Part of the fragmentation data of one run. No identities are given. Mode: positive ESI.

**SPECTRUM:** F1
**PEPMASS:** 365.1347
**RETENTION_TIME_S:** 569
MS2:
	363.1053 [522]
	363.0106 [297]
	357.1525 [612]
	352.3077 [585]
	347.3182 [135]
	340.6780 [414]
	316.7682 [405]
	297.1348 [423]
	296.9875 [144]
	284.3031 [288]
	283.9613 [378]
	265.2466 [306]
	231.1039 [504]
	227.9563 [450]
	226.9527 [999]
	210.0448 [324]
	184.8915 [594]
	168.0458 [306]
	161.9788 [594]
	158.9595 [468]
	151.0063 [378]
	139.0487 [351]
	126.0241 [504]
	123.0404 [396]
	105.0299 [657]
	90.9739 [522]
//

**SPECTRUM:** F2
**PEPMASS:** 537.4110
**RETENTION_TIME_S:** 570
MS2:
	537.4136 [375]
	535.5988 [274]
	535.4620 [559]
	535.4044 [701]
	535.3504 [297]
	535.1848 [380]
	534.5458 [482]
	534.4677 [262]
	534.4355 [280]
	508.7993 [244]
	507.8043 [399]
	495.3390 [363]
	489.8113 [999]
	466.8009 [238]
	447.7495 [297]
	423.3329 [274]
	381.8109 [232]
	381.7819 [268]
	336.9273 [238]
	336.7960 [619]
	325.8148 [297]
	325.2445 [256]
	320.0456 [262]
	318.8021 [589]
	309.7945 [297]
	283.8674 [250]
	280.8611 [262]
	226.9462 [268]
	226.8654 [256]
	211.2392 [232]
	203.0633 [351]
	184.8968 [280]
	173.8624 [363]
	158.9620 [297]
	113.0641 [434]
	85.9418 [280]
//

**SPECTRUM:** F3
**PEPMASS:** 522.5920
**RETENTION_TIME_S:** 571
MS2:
	522.5938 [999]
	520.4836 [50]
	520.0483 [87]
	519.9351 [58]
	519.3007 [50]
	507.4640 [73]
	506.5150 [53]
	502.4564 [61]
	492.7232 [57]
	461.3836 [48]
	456.8261 [61]
	454.8610 [48]
	452.0756 [63]
	439.3012 [47]
	396.2224 [51]
	299.3695 [94]
	298.3577 [138]
	298.3314 [53]
	297.9438 [50]
	289.0994 [62]
	272.2955 [50]
	270.3093 [136]
	270.0499 [47]
	268.3018 [52]
	208.1103 [78]
	151.1113 [56]
	141.1616 [56]
	117.0922 [50]
	109.0982 [58]
	108.0521 [74]
	86.0985 [92]
//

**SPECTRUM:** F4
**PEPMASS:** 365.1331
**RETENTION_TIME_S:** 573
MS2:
	365.1332 [999]
	363.3003 [360]
	363.2108 [456]
	363.1713 [400]
	358.7993 [104]
	347.1673 [512]
	331.0924 [280]
	276.2987 [192]
	274.1189 [288]
	253.2855 [376]
	252.8744 [431]
	231.0885 [272]
	227.0239 [120]
	226.9480 [336]
	213.0689 [48]
	213.0109 [344]
	209.9840 [136]
	195.0554 [320]
	184.8967 [440]
	158.9693 [527]
	131.0040 [543]
	115.0788 [232]
	105.0359 [440]
	90.9704 [488]
	75.1042 [471]
//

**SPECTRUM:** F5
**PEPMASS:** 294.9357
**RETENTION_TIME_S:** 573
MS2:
	293.1659 [107]
	280.2115 [208]
	273.9807 [129]
	271.0338 [135]
	256.1249 [258]
	237.1014 [208]
	235.1342 [247]
	233.1176 [354]
	228.9599 [309]
	226.9533 [511]
	226.9191 [298]
	219.1177 [152]
	217.9657 [314]
	214.1322 [118]
	204.9818 [168]
	169.0340 [202]
	158.9660 [999]
	90.9894 [219]
	90.9749 [645]
//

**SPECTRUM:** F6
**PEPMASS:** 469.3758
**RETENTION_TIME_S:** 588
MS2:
	469.3785 [999]
	467.5313 [101]
	467.1923 [163]
	466.5415 [198]
	466.3376 [117]
	465.4023 [171]
	453.3872 [132]
	425.2497 [155]
	404.9119 [58]
	368.8287 [159]
	359.4140 [229]
	354.8759 [140]
	335.2039 [148]
	331.1943 [124]
	299.9135 [159]
	298.9882 [117]
	287.1898 [128]
	286.0253 [136]
	273.2150 [140]
	272.9128 [23]
	266.7836 [109]
	264.9231 [210]
	254.1504 [257]
	214.2519 [206]
	210.1112 [253]
	208.0703 [66]
	205.0249 [175]
	186.8864 [210]
	172.1230 [358]
	121.1362 [78]
	104.9688 [43]
	90.9744 [167]
//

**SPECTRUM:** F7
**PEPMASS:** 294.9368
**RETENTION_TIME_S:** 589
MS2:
	293.2100 [244]
	293.1657 [220]
	279.1874 [201]
	228.1093 [124]
	227.9527 [177]
	226.9908 [263]
	226.9501 [965]
	221.1201 [210]
	186.0959 [158]
	173.1133 [268]
	164.9189 [158]
	158.9627 [999]
	158.0182 [182]
	141.0905 [182]
	134.9973 [249]
	109.0378 [163]
	90.9761 [325]
	82.8808 [29]
//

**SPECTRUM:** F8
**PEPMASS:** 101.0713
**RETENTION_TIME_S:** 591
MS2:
	101.1088 [320]
	101.0888 [442]
	101.0690 [999]
//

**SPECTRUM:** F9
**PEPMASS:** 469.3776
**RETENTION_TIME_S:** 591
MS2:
	467.5277 [687]
	467.3627 [662]
	467.2992 [624]
	467.2304 [350]
	451.1968 [387]
	451.1039 [325]
	450.8422 [500]
	449.1807 [325]
	429.1689 [687]
	426.8864 [450]
	423.9507 [524]
	408.3388 [325]
	404.9035 [512]
	382.2297 [375]
	381.3208 [450]
	341.1072 [500]
	337.1389 [512]
	332.9980 [562]
	327.1473 [450]
	313.2187 [500]
	287.1793 [562]
	287.1389 [512]
	267.0971 [612]
	252.0912 [587]
	232.9630 [724]
	226.9492 [512]
	218.9120 [487]
	216.9253 [337]
	203.0625 [524]
	200.9454 [624]
	172.1185 [649]
	156.9956 [999]
	116.0510 [674]
	89.0600 [412]
//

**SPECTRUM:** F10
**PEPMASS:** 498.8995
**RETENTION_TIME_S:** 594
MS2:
	497.3120 [126]
	496.4059 [129]
	496.2288 [115]
	457.0812 [77]
	453.8400 [113]
	453.3404 [89]
	452.4848 [91]
	451.3448 [93]
	431.9121 [104]
	431.0078 [89]
	429.1362 [95]
	428.2061 [97]
	376.9510 [91]
	365.0207 [97]
	362.9587 [162]
	362.9215 [284]
	316.1811 [113]
	301.1574 [129]
	294.9427 [80]
	281.1678 [126]
	253.8556 [102]
	252.8684 [111]
	240.9587 [113]
	232.9054 [82]
	226.9883 [89]
	226.9500 [999]
	226.2132 [80]
	195.1056 [153]
	176.9798 [93]
	176.1714 [120]
	175.1229 [102]
	166.0085 [100]
	159.9686 [162]
	158.9577 [348]
	121.1361 [89]
	90.9760 [124]
//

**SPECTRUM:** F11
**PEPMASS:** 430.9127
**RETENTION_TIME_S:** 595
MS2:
	429.3632 [81]
	429.3199 [207]
	429.2396 [65]
	429.2108 [52]
	397.2960 [70]
	371.1422 [81]
	365.1008 [72]
	363.2041 [83]
	362.9285 [194]
	353.8731 [24]
	311.9329 [72]
	298.0506 [28]
	294.9448 [146]
	269.8608 [52]
	267.0857 [85]
	248.9013 [116]
	229.0717 [102]
	228.8732 [124]
	227.9453 [203]
	227.1263 [55]
	227.0723 [96]
	226.9474 [999]
	221.1267 [74]
	158.9606 [779]
	124.0215 [100]
	98.8984 [109]
	90.9778 [244]
//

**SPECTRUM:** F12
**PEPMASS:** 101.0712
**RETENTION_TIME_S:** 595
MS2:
	101.0695 [999]
	98.4403 [70]
	96.6185 [29]
	96.2106 [132]
	82.9336 [166]
	78.5330 [39]
//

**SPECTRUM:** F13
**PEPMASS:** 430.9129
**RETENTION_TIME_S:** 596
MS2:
	430.9159 [48]
	429.3591 [71]
	429.3127 [55]
	429.2524 [36]
	428.1819 [44]
	365.1161 [14]
	365.0818 [61]
	364.9224 [63]
	363.9205 [49]
	362.9920 [51]
	362.9259 [184]
	315.0937 [62]
	311.2872 [70]
	303.1377 [53]
	297.1214 [34]
	294.9438 [123]
	293.1258 [33]
	228.9579 [62]
	227.9899 [53]
	227.9590 [61]
	227.8969 [26]
	227.8369 [35]
	227.0933 [85]
	227.0694 [18]
	226.9945 [60]
	226.9503 [999]
	226.0042 [42]
	225.0966 [71]
	177.1122 [42]
	176.9694 [67]
	158.9635 [281]
	154.0483 [78]
	150.1649 [65]
	149.8192 [40]
	118.8390 [23]
	90.9772 [152]
//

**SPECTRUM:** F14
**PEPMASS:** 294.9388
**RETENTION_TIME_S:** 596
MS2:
	293.2313 [159]
	279.3510 [53]
	263.9405 [173]
	261.9581 [123]
	261.1286 [199]
	260.1786 [183]
	256.1733 [96]
	255.3054 [166]
	254.1428 [183]
	235.1287 [133]
	228.9514 [116]
	227.9611 [146]
	227.1952 [110]
	226.9506 [999]
	219.2654 [133]
	213.1158 [136]
	190.8038 [166]
	159.9688 [116]
	159.1126 [43]
	158.9607 [870]
	158.8620 [40]
	157.8963 [189]
	131.0998 [129]
	90.9762 [402]
//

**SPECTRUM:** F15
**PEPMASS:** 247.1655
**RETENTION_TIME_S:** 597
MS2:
	247.1629 [561]
	232.9665 [461]
	228.8493 [236]
	214.1416 [290]
	211.0316 [367]
	205.0279 [420]
	190.9824 [230]
	188.1115 [266]
	178.9930 [195]
	178.8999 [225]
	160.9156 [325]
	148.0822 [100]
	147.9830 [177]
	139.9834 [142]
	125.0902 [485]
	124.0892 [999]
	119.9751 [367]
	97.9932 [266]
	97.0372 [53]
//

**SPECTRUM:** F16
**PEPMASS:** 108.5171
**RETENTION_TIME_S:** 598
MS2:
	106.0102 [369]
	101.0151 [178]
	99.0151 [327]
	98.8550 [149]
	98.0107 [999]
	97.0297 [375]
	96.0106 [488]
	95.0327 [785]
	94.0932 [113]
	90.9461 [268]
	89.0114 [357]
	87.9009 [119]
	87.0040 [862]
//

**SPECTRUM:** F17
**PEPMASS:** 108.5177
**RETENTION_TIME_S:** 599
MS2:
	105.0218 [427]
	98.9300 [141]
	98.1249 [165]
	98.0305 [364]
	98.0146 [470]
	97.9380 [184]
	97.0116 [335]
	89.0113 [373]
	87.0511 [301]
	87.0041 [999]
	78.0001 [432]
//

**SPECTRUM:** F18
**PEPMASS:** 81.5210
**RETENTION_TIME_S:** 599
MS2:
	81.5239 [89]
	79.5349 [24]
	79.5208 [107]
	79.0186 [999]
//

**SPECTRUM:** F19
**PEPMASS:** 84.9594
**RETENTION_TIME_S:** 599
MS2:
	84.9622 [999]
//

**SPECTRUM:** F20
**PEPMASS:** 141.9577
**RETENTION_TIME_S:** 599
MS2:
	141.9551 [999]
	135.0115 [257]
	132.0232 [318]
	131.9748 [469]
	130.9974 [590]
	127.9708 [424]
	127.0550 [462]
	126.9741 [348]
	125.8836 [250]
	125.0619 [242]
	121.9931 [431]
	119.9619 [227]
	119.0210 [484]
	115.9771 [522]
	115.9579 [462]
	114.9653 [469]
	113.9608 [636]
	112.0834 [356]
	108.9594 [408]
	100.9510 [348]
	98.9616 [439]
	97.9666 [333]
	84.9603 [537]
//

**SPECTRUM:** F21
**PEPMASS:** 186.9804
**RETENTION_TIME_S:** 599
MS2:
	183.0016 [308]
	181.9745 [526]
	181.9523 [999]
	181.0171 [243]
	179.9728 [210]
	177.8324 [230]
	164.0779 [238]
	163.9599 [333]
	163.9383 [501]
	162.9696 [288]
	162.0143 [206]
	156.0209 [238]
	153.9671 [304]
	147.9562 [284]
	146.0354 [210]
	145.9753 [185]
	145.9510 [218]
	143.9934 [267]
	142.9624 [189]
	138.9386 [325]
	129.9619 [197]
	128.9497 [542]
	125.9862 [193]
	124.9619 [267]
	119.9744 [518]
	119.9532 [201]
	118.9647 [201]
	117.9305 [238]
	116.9684 [263]
	114.9716 [218]
	105.9344 [238]
	103.9672 [218]
	101.9617 [498]
	100.9674 [193]
	97.9675 [197]
	96.9627 [197]
//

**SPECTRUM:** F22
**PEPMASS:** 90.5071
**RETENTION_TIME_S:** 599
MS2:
	88.8932 [33]
	88.1003 [37]
	88.0234 [999]
	88.0045 [164]
	87.0003 [196]
	86.0193 [87]
	82.0200 [95]
	79.0185 [432]
	78.0211 [62]
//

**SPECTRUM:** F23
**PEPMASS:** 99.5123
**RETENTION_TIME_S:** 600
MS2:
	97.0262 [387]
	90.0042 [296]
	89.0074 [275]
	88.0231 [999]
	88.0033 [382]
	87.0019 [887]
	85.0229 [357]
	82.0236 [153]
	79.0164 [341]
	78.0000 [347]
//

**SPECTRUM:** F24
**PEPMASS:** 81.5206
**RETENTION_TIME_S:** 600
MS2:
	79.0693 [123]
	79.0175 [999]
	78.9809 [96]
//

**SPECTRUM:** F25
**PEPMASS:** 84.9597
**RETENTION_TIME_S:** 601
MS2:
	84.9633 [999]
//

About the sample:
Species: Homo sapiens
Instrument: maXis
Preparation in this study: Moist swabs (50% ethanol) extracted in ethanol-water 1:1; reverse phase C18 LC, positive electrospray on a maXis Impact HD QTOF; amitriptyline as internal standard.
Study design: Forensic study of skin chemistry from swabs of volunteers' hands (fingers and palm) and of their personal objects such as phones, keys and wallets. Samples come from many healthy volunteers, analysed by LC-MS/MS.
Extract: ethanol-water (1:1)
Method: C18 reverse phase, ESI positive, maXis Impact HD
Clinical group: healthy
Material: skin swab, index finger
Dataset: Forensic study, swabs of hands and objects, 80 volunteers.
